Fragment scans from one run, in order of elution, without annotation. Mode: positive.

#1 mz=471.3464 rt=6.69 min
187.1497:5
189.1599:3
190.1693:4
191.1733:4
199.1507:5
217.1605:6
227.1790:7
230.9895:3
235.1706:13
253.1940:4
257.1951:4
267.2073:6
271.2072:3
273.2248:3
275.1950:4
317.2093:7
367.2421:3
402.0044:3
407.3383:4
425.3409:15
426.3423:3
471.3425:100

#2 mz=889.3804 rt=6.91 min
196.0901:15
201.1237:14
213.0972:22
243.0641:20
255.1276:20
435.1679:15
458.0839:14
465.3028:14
527.1900:15
541.0924:14
558.7173:13
564.5107:28
640.1308:16
769.3425:25
771.3500:24
774.2148:15
807.4047:14
810.3372:18
813.0019:15
829.3719:28
830.3761:24
889.3856:100

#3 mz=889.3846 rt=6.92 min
220.1307:19
311.2526:21
313.2700:10
335.1300:11
369.1188:11
387.2271:15
402.8864:10
563.5033:10
564.4906:13
566.5237:12
590.3082:11
599.8260:13
606.1324:11
685.7028:10
704.6891:15
733.2227:13
829.3708:30
830.3507:16
844.0073:14
869.6943:12
887.5713:14
889.3793:100

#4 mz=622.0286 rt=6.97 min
187.1531:15
247.1109:15
254.1640:14
265.2602:9
287.9510:10
351.9603:14
368.9097:12
370.2350:9
385.3122:10
406.3090:10
421.3448:19
435.9854:11
443.2488:12
449.1946:18
457.3761:17
462.3573:11
516.3145:14
517.1476:9
584.3107:10
619.3232:11
619.3988:13
622.0352:100

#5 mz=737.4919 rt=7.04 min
240.0293:17
283.0204:17
314.2722:15
345.1100:21
350.1925:14
357.2201:17
358.2614:14
360.1539:14
371.2110:19
380.2405:100
381.2526:14
402.7174:14
431.1880:16
459.2641:21
471.1410:22
481.0837:15
481.1806:16
577.0531:17
577.1231:16
593.5430:24
659.3882:24
706.3197:16

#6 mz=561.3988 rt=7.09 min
189.1248:6
211.1739:14
267.1890:8
280.9455:11
291.1958:11
301.1440:11
302.1432:10
338.2001:7
342.2054:8
346.9297:7
369.3054:6
380.2317:8
403.7527:7
406.0339:8
420.7556:6
441.2802:7
448.5431:6
454.0669:6
457.3311:8
505.6810:7
535.2634:8
561.3962:100

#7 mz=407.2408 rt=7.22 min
195.0990:15
213.1187:13
225.0424:14
235.0980:48
239.1977:13
243.2156:9
253.1909:14
267.0117:11
295.1179:14
296.1145:20
345.2413:8
346.2241:9
347.1476:12
347.2232:97
353.1776:9
353.2381:7
355.8421:9
357.2010:11
359.0072:10
363.2413:9
393.2253:9
407.2356:100

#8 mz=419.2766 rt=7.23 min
217.0486:8
223.1016:7
226.1352:5
241.1982:4
281.0457:10
292.0621:4
293.1285:6
294.1420:7
309.0196:5
331.1594:7
337.2209:6
339.1595:5
341.1873:6
343.1627:8
351.1515:4
355.1874:5
357.1744:5
393.1909:10
403.1903:6
417.2171:3
417.3342:5
419.2764:100

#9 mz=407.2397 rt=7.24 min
177.0915:19
213.1080:11
222.9968:18
235.0898:68
252.1681:22
256.9042:21
280.1137:12
285.0577:18
293.0968:9
295.1171:16
339.6604:25
345.8049:11
347.2261:16
347.7458:6
348.9392:5
359.1664:8
386.3337:11
391.0551:15
393.1956:24
397.1089:8
407.2444:100

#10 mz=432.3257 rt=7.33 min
188.1523:8
194.0985:8
205.1640:7
211.1439:6
233.1531:8
240.1740:6
241.9853:12
272.2489:6
273.2289:6
285.2164:9
289.2493:9
313.2547:9
356.2184:7
357.2325:7
377.3199:6
385.2315:9
393.1964:11
397.2240:7
415.3795:8
429.9602:5
430.2296:6
432.3240:100

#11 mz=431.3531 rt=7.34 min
173.1022:49
189.1637:100
201.1675:82
203.1759:51
208.9003:49
210.1433:45
213.1701:43
214.9771:55
215.1809:62
216.1166:44
225.1633:55
257.1988:44
268.2237:49
285.2271:42
295.2414:65
299.2442:49
303.1836:44
313.2503:70
315.2970:48
319.1998:43
362.2121:50
401.2313:45

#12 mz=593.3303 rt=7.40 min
247.2252:6
284.1690:10
290.2131:7
306.1932:7
310.9452:6
334.9806:6
338.9623:10
346.1547:12
358.9998:6
374.8930:5
387.2112:4
441.9860:7
446.7913:6
489.0808:5
515.2642:9
532.3216:12
536.2819:8
539.3759:6
556.1797:7
561.3151:7
591.2984:12
593.3331:100

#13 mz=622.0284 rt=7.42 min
209.0824:15
209.1397:15
227.9554:13
245.9870:14
257.1218:12
268.8132:12
292.9290:15
329.1518:12
333.2296:12
371.9607:12
375.1301:11
377.2556:15
475.9896:11
477.9858:13
489.4861:13
505.2646:14
513.1732:14
540.0074:11
576.5908:14
619.4357:55
620.4371:40
622.0240:100

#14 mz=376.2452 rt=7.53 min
182.1198:5
189.0894:7
204.0960:25
230.0702:9
245.1205:9
245.1908:11
249.1582:8
259.1292:8
264.1205:25
265.1263:10
289.1026:9
295.0829:7
309.1333:9
316.2244:55
321.0282:8
321.2085:9
359.3148:6
360.0514:10
376.2430:100

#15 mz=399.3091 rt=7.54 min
231.1282:10
251.1129:4
261.1143:6
299.1603:6
337.2912:10
399.3051:100

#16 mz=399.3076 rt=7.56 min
208.1102:8
225.1258:6
225.1644:7
232.9355:8
253.0368:12
257.0964:7
285.1103:9
300.0056:4
307.8198:3
310.9511:6
337.2039:8
341.2032:7
369.2264:11
375.2159:7
377.2054:4
379.2996:6
397.3073:9
399.3066:100

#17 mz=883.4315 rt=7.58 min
184.0762:14
251.0922:15
277.1975:17
279.0287:16
283.0269:13
330.1752:27
407.2157:21
445.1506:14
524.3365:15
532.4258:15
557.0563:14
597.3737:15
638.7651:19
661.3136:15
692.4688:13
704.2849:15
758.4362:14
803.5538:15
823.4019:22
824.4135:15
881.4874:17
883.4255:100

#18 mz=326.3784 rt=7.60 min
166.9398:5
186.2222:17
198.8101:5
223.1207:4
226.1427:3
239.1561:3
255.0660:4
289.2520:5
310.9438:3
324.8464:2
326.3800:100

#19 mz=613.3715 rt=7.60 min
175.1245:10
179.9994:11
201.0063:11
215.1389:14
227.0455:11
261.1261:8
293.2007:7
325.8452:7
345.2026:7
400.2424:10
421.3203:8
425.3217:8
433.3072:6
451.2755:9
512.3925:8
534.2307:8
551.3298:7
560.2746:7
567.2477:7
610.3596:13
611.3391:10
613.3660:100

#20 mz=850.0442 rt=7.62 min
184.0739:15
185.0756:9
327.9589:9
359.1844:9
362.6971:9
425.1680:8
466.2450:9
471.2987:7
496.2610:10
518.7828:7
538.8236:8
588.5864:7
590.5234:8
594.2563:7
609.2311:7
657.4329:9
664.8959:7
666.8550:10
668.2654:8
693.0748:7
807.9939:100
808.9872:13

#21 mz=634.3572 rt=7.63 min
215.1518:15
219.1049:15
233.1480:14
260.1705:21
278.1767:13
279.1786:16
300.1711:20
320.1818:24
342.1790:20
361.1642:12
377.2440:16
402.1928:23
462.2228:20
471.1357:12
497.0952:13
514.3139:33
534.3115:12
552.2449:14
574.3484:25
575.3250:18
590.3596:13
634.3556:100

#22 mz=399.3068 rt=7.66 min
226.9314:7
234.9223:6
235.0971:9
244.9235:10
285.1094:7
313.2112:14
319.1943:12
337.1949:5
341.1657:8
356.9781:4
359.1798:5
379.3046:9
381.2130:9
382.3080:18
395.2424:7
397.2477:6
399.3106:100

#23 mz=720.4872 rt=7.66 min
173.1289:14
184.0730:100
214.1580:15
223.1130:13
270.2004:19
283.2572:16
288.8449:19
291.2297:16
303.1062:27
334.1156:12
378.1675:12
387.2155:12
424.9198:13
460.2792:17
523.6179:14
539.2943:14
562.3345:13
578.5186:14
624.1379:12
671.3814:12
699.3342:13
718.4514:14

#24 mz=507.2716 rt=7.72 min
209.1187:1
227.0616:2
234.1527:2
259.1310:2
262.9891:3
274.1104:3
294.1733:2
335.1814:2
336.2781:2
359.1812:3
367.1530:2
393.1954:3
404.3188:2
415.1423:2
437.3744:2
449.0964:1
467.2848:2
478.2397:3
491.2576:2
493.0597:2
503.9097:2
507.2709:100

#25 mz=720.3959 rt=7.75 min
216.1779:9
220.1357:8
238.1095:8
265.2170:9
274.1869:8
286.1805:12
304.1949:12
346.1977:14
426.2153:9
461.2124:12
495.1927:11
577.5164:26
608.3077:9
612.3528:12
620.5512:9
655.9240:10
658.3533:9
660.3760:22
662.3654:9
662.4412:10
703.4464:9
720.3970:100

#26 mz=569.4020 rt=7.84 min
193.1182:8
205.1238:11
219.1114:11
234.1378:11
279.1388:12
285.2194:9
307.0885:8
311.2544:9
355.2244:10
381.2979:7
387.2161:11
403.2398:7
404.0090:14
407.2350:9
411.1854:7
427.8880:8
455.0907:10
477.1993:7
515.3452:10
531.2815:9
567.2719:17
569.3986:100

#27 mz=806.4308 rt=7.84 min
280.2317:13
292.2036:13
312.1978:20
318.1794:15
320.2033:13
324.2483:13
330.2099:15
373.0799:16
439.3551:14
450.2467:19
465.2558:13
494.2568:14
512.9696:13
624.5022:12
654.5176:22
666.6229:13
694.3126:14
745.4725:13
747.4156:14
747.5007:19
748.4868:24
806.4230:100

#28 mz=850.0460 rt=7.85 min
165.0641:12
184.0765:36
205.1216:14
264.2313:13
290.1972:18
311.2642:14
337.2791:17
363.0150:13
373.2414:16
423.8021:17
442.1328:14
482.2221:15
500.3176:16
502.3254:15
575.5045:22
589.5649:13
594.5678:25
609.3019:14
800.5078:16
808.0040:100
846.5502:13
850.0444:19

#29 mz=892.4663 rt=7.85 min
201.0926:14
301.2195:14
341.2939:13
362.1967:13
398.2376:11
399.2409:14
401.2309:11
416.2452:14
418.8693:12
466.3337:13
508.2635:11
583.2932:15
599.1956:12
600.5071:11
648.3154:16
683.4990:15
706.8703:11
746.6945:12
773.4202:11
832.4625:17
833.4385:13
892.4699:100

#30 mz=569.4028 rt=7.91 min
189.1304:6
216.1088:4
235.1323:5
253.1089:6
260.1755:6
317.1781:3
371.2018:6
431.0540:4
455.1899:3
461.2054:6
462.2467:3
483.3259:3
495.3123:14
495.5044:5
513.3267:7
514.3625:4
517.3266:3
531.3520:8
532.3415:9
540.2305:4
550.3543:5
569.4022:100

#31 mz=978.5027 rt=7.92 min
203.0734:9
208.0735:9
246.1525:10
292.1188:8
321.1236:10
361.2870:8
362.2967:9
364.2266:10
366.9184:9
391.1310:9
429.2289:8
485.2659:9
489.0458:8
598.3929:9
607.8934:12
677.3395:11
861.4266:9
918.4757:14
919.4731:13
923.4657:10
956.6444:13
978.5042:100

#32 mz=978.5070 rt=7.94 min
229.1496:10
273.1494:11
352.8912:15
365.2188:12
377.2993:10
446.1690:11
537.2870:11
569.4196:9
599.8826:11
618.4929:9
726.4339:10
744.8328:11
759.9314:15
761.2425:11
807.4410:9
821.5208:9
837.4108:13
918.4880:27
919.4687:13
921.9970:30
976.5396:9
978.5005:100

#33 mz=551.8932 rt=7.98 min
225.0508:66
256.2159:42
291.1347:43
305.2445:42
316.2848:57
331.2139:67
343.3077:45
370.2546:40
371.2416:44
388.2164:35
389.2625:43
445.2873:35
447.2933:41
465.3266:68
469.3358:47
471.3601:37
497.2706:42
505.3495:100
531.3461:65
534.3876:39
549.3827:40
550.2238:42

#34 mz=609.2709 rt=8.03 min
181.9479:12
270.0469:11
311.2162:10
315.2168:11
411.3954:13
475.2038:12
502.2434:18
504.2244:13
520.2075:14
531.2518:27
547.2320:61
548.2354:70
549.2527:15
550.2754:12
551.2705:11
552.3890:17
559.2271:26
575.2330:13
589.2429:15
591.2595:18
607.2587:100
609.2665:52

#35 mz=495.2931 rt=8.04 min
179.1167:35
185.0870:73
186.0889:82
211.0938:64
212.8117:47
216.0914:48
249.1042:68
308.1017:51
315.1557:39
321.1332:93
337.1022:47
343.0591:51
379.2188:59
383.2396:38
385.1621:70
395.1025:47
399.3381:41
415.3778:49
435.2646:74
438.2750:67
477.8221:45
495.2898:100

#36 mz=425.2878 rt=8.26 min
191.1744:13
214.1793:16
228.9071:11
233.0808:12
235.2068:15
251.1432:15
256.1835:5
257.0117:10
273.1846:16
289.2240:13
306.1357:5
323.0061:8
324.3170:12
325.2520:8
365.1414:7
386.3707:5
425.2836:100

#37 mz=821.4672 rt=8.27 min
184.0774:13
227.0893:11
239.2343:11
270.9872:11
339.0882:14
340.2614:14
421.2452:11
468.2596:11
551.4648:17
591.4909:12
612.4128:15
630.2072:14
637.5186:14
640.4915:11
647.4576:11
698.3790:11
700.6581:15
793.0098:12
800.5670:10
817.5866:11
819.5556:11
821.4750:100

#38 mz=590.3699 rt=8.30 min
195.1457:9
223.0968:10
234.1514:16
280.1499:15
333.1281:9
411.3656:10
412.3632:9
418.2256:16
428.3773:11
447.2297:31
459.2319:9
460.2200:10
478.2276:11
479.2740:9
505.2148:13
530.3342:13
531.2516:9
532.2452:12
533.2527:100
564.2375:8
587.4219:8
590.3726:87

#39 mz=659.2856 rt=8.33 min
221.1381:2
311.2950:2
323.1906:2
329.2461:1
350.1856:2
357.1973:2
371.1766:2
383.2423:2
391.1571:3
394.0847:2
395.0857:3
436.3207:2
451.2823:2
474.3457:2
518.1863:1
527.1779:2
528.1871:2
582.2467:5
583.2551:10
640.3163:2
657.4062:4
659.2885:100

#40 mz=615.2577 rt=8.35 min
195.0977:4
210.0736:6
222.2041:5
228.0892:7
244.1139:5
358.2272:4
372.1544:4
399.2505:4
409.2281:4
427.2619:6
465.2593:5
483.2965:4
484.8815:4
511.1954:8
532.2875:5
539.2410:100
540.2479:56
541.2510:5
543.4087:5
597.5706:4
612.4220:6
613.4098:19

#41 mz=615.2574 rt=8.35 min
173.0944:6
190.1687:6
203.0504:14
216.1378:6
227.1721:6
285.2311:9
299.1984:9
319.2635:7
381.0985:6
489.1798:7
510.2000:7
510.2520:7
517.4016:6
539.2377:100
540.2470:31
542.2702:6
567.2979:7
572.2556:6
594.4881:6
612.3911:9
612.5179:6
613.4222:9

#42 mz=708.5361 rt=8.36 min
179.0846:20
184.0733:23
192.0388:23
192.8537:21
193.1253:18
222.0967:45
239.1699:17
241.0984:18
284.2083:19
317.1709:16
409.3061:16
498.1737:17
528.4150:16
528.4564:26
533.0816:16
562.2131:18
577.3441:15
627.3541:17
630.3527:21
673.5367:16
690.5244:35
708.5406:100

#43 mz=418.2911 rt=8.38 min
258.2271:7
306.1711:35
306.7619:6
320.1566:11
348.1602:5
351.1597:4
353.3186:5
353.3484:9
367.1336:7
418.2895:100

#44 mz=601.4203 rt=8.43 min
195.0098:29
222.1502:39
227.1359:32
283.1163:36
301.2234:44
325.2177:33
331.2103:41
333.1378:27
389.2588:44
389.2892:34
447.2998:85
473.3070:28
491.2695:58
492.2808:27
505.3359:37
543.3771:78
544.3902:35
545.3729:34
561.3680:45
563.3734:39
598.4424:100
598.5360:27

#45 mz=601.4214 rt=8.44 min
209.0321:25
227.1304:28
237.1128:38
239.0879:42
308.2147:31
331.2120:55
349.2605:28
357.3286:21
367.2694:21
389.2490:43
409.2642:23
447.2972:51
448.2925:21
464.4445:21
491.2643:34
505.3418:33
506.3333:23
521.3941:33
543.3793:100
544.3774:27
563.3773:31
598.4322:71

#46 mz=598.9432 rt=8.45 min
193.0800:6
233.1796:11
235.1275:7
239.0956:7
251.1866:6
319.2167:7
344.2716:7
379.1555:10
389.2492:11
422.3042:6
445.2740:7
447.2853:20
491.2664:6
505.3446:13
506.3456:9
507.3318:6
538.3530:7
543.3754:7
551.2445:6
561.3770:9
581.4241:6
597.4340:100

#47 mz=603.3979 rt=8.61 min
191.1017:16
214.0212:13
250.1387:12
272.1597:9
280.2420:11
298.1636:12
362.1987:10
387.2573:12
390.1920:11
398.2727:13
409.2599:10
425.2859:11
432.2297:11
445.2734:11
491.2720:13
543.3712:14
545.3787:17
555.3188:11
569.5027:10
600.4767:10
601.4344:10
603.3956:100

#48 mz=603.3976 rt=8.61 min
173.1349:13
207.1309:15
219.1745:11
220.1210:17
244.1056:14
252.1434:15
337.2210:12
345.1826:13
351.1645:15
361.2050:12
362.1830:12
387.2584:19
491.2758:28
509.3034:11
514.0643:17
516.3654:15
535.2241:11
543.3735:29
566.3087:13
569.4664:12
601.3674:20
603.3936:100

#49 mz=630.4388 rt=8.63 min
175.0741:60
221.1186:55
233.1836:66
269.0999:45
309.1482:95
313.1970:43
331.2586:42
387.2411:50
389.2574:54
395.3031:46
406.3748:54
422.2639:43
425.2976:45
447.2896:100
448.2999:53
479.3486:45
484.3443:43
500.9023:56
505.3332:78
529.3820:42
561.4224:50
628.4390:51

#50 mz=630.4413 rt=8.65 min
175.1311:53
199.1476:42
201.9870:62
308.1577:92
309.1389:40
319.2573:45
331.2023:59
367.2187:48
389.2469:69
393.2773:47
435.3022:48
447.2964:100
455.3358:39
466.3375:39
482.3584:44
506.3522:53
561.3626:61
563.3758:53
573.3426:39
609.3707:44
621.4163:58
622.4223:45

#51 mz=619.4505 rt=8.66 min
193.0792:18
238.0751:13
245.1819:14
249.1446:15
251.1913:11
291.2112:12
310.3087:12
320.2369:14
322.2517:13
399.2351:13
428.6721:13
473.1375:12
493.3846:12
501.3022:12
505.2937:19
533.2751:14
539.3140:13
601.4164:11
615.8818:11
616.3739:11
616.5636:11
617.4070:100

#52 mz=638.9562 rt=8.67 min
261.2460:33
309.1490:38
325.2708:28
329.2163:35
331.2063:35
333.2089:31
351.2863:33
364.1776:28
385.3032:29
387.2470:28
389.2484:100
390.2578:40
447.2962:97
448.3038:34
505.3357:31
506.3315:38
579.2537:54
580.2697:36
607.2534:31
619.4072:31
621.2817:36
636.2814:32

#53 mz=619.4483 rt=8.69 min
175.1306:30
227.1234:35
231.1638:30
239.1055:46
251.1587:27
290.1771:32
291.2065:27
307.2335:32
341.1991:37
367.2684:27
459.3065:37
485.3134:27
534.2314:33
550.6276:40
560.2452:27
561.2604:66
561.5717:40
562.2499:46
582.4788:28
616.4066:33
617.0239:28
617.4109:100

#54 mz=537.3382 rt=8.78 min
191.1010:10
208.1310:25
209.1036:11
211.0640:15
213.0785:17
218.1075:9
222.1698:8
260.1215:8
267.1821:10
298.0861:11
309.2226:9
350.2221:10
364.2445:10
365.1918:13
366.2559:14
421.2506:15
425.2147:13
478.4587:10
479.2576:9
481.2910:8
535.3239:20
537.3376:100

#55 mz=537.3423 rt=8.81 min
191.1091:13
195.0627:13
209.1228:12
213.0767:52
213.9584:16
243.1160:13
249.1214:12
250.1475:11
255.1443:15
257.1349:17
259.2458:13
263.1272:11
278.1386:11
295.1138:12
297.2585:10
333.2429:11
423.1990:23
425.2172:18
477.3219:55
535.3170:34
535.3993:25
537.3379:100

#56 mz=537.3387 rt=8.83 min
195.0598:22
213.0745:54
214.0788:31
234.1096:15
249.1128:22
252.1379:16
265.1483:17
282.2786:17
293.1719:39
325.2349:15
365.1942:30
421.2463:16
423.1992:22
426.2205:15
427.3719:20
472.1534:17
477.3211:100
478.3310:42
535.2463:14
535.3298:34
535.3984:37
537.3339:67

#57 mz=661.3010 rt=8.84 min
193.0878:20
275.1975:20
331.2099:29
389.2431:21
447.2927:29
448.2903:21
473.2343:23
474.2244:19
487.2547:18
487.2863:22
488.2453:17
505.3275:19
515.2457:100
547.2690:43
548.2795:31
548.3135:26
561.3654:18
563.3861:30
575.2611:46
601.2853:17
621.4386:23
658.4360:20

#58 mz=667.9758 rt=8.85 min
203.1796:37
291.2164:40
292.1497:37
313.2715:45
314.2472:48
331.2098:61
374.1793:39
387.1864:48
389.2480:100
390.2566:41
417.2893:35
447.2885:70
453.3644:36
505.3468:62
589.4375:36
592.4152:39
620.4034:46
621.4174:43
664.6245:49
665.3064:54
665.4275:71
665.4617:43

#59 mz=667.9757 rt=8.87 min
185.1326:42
186.1228:100
201.1319:52
239.0461:42
311.2929:40
313.1942:45
317.2492:55
351.3099:44
389.2517:78
408.1760:42
417.3013:47
447.2986:51
448.3602:41
453.2236:44
499.2677:44
563.3636:88
563.3961:77
621.4180:98
638.2687:39
666.2838:45
666.3993:48
666.4563:43

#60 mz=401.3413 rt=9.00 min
171.1174:12
175.1128:49
177.1275:18
184.1230:17
187.1455:13
191.1819:20
205.2483:12
207.1424:16
211.1512:16
213.1629:20
225.1593:11
227.1737:13
239.1744:18
251.1599:16
253.2038:12
273.2539:11
297.2579:13
304.2668:15
365.3169:27
383.3252:60
384.3369:33
401.3471:100

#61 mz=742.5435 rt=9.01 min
182.1109:16
184.0731:37
262.2521:20
274.2538:36
278.2459:39
282.2889:17
290.2430:95
291.2446:31
292.2699:29
300.1231:16
308.2607:56
337.2745:23
457.8290:16
544.4704:27
562.4766:36
577.5129:20
599.5086:17
601.5238:100
602.5170:34
603.5333:90
604.5519:27
630.3943:28

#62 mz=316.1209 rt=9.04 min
168.0184:4
197.0941:8
213.0385:3
217.0300:4
231.0367:3
232.0474:5
234.0505:3
247.0529:5
247.0974:5
257.0776:3
260.0592:100
261.0586:13
262.0571:50
263.0590:3
272.0652:4
286.0692:6
286.2283:3
288.1249:4
300.1044:6
301.0972:5
314.3316:5
316.1184:61

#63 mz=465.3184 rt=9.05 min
175.0575:19
224.1076:19
231.1730:14
263.0948:15
283.2560:14
285.0056:13
293.2099:13
333.1716:27
351.2236:12
352.1911:12
353.1982:68
354.1944:13
389.2061:19
406.2925:15
406.3461:19
421.1096:12
433.3614:13
463.2455:10
463.3040:57
465.3246:100

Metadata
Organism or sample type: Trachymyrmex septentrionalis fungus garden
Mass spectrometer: maXis
Study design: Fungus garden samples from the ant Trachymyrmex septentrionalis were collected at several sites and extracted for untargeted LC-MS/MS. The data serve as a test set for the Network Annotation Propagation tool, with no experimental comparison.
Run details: method: C18 reversed phase, ESI, maXis Q-TOF; extract: dichloromethane/methanol; material: fungus garden
Dataset: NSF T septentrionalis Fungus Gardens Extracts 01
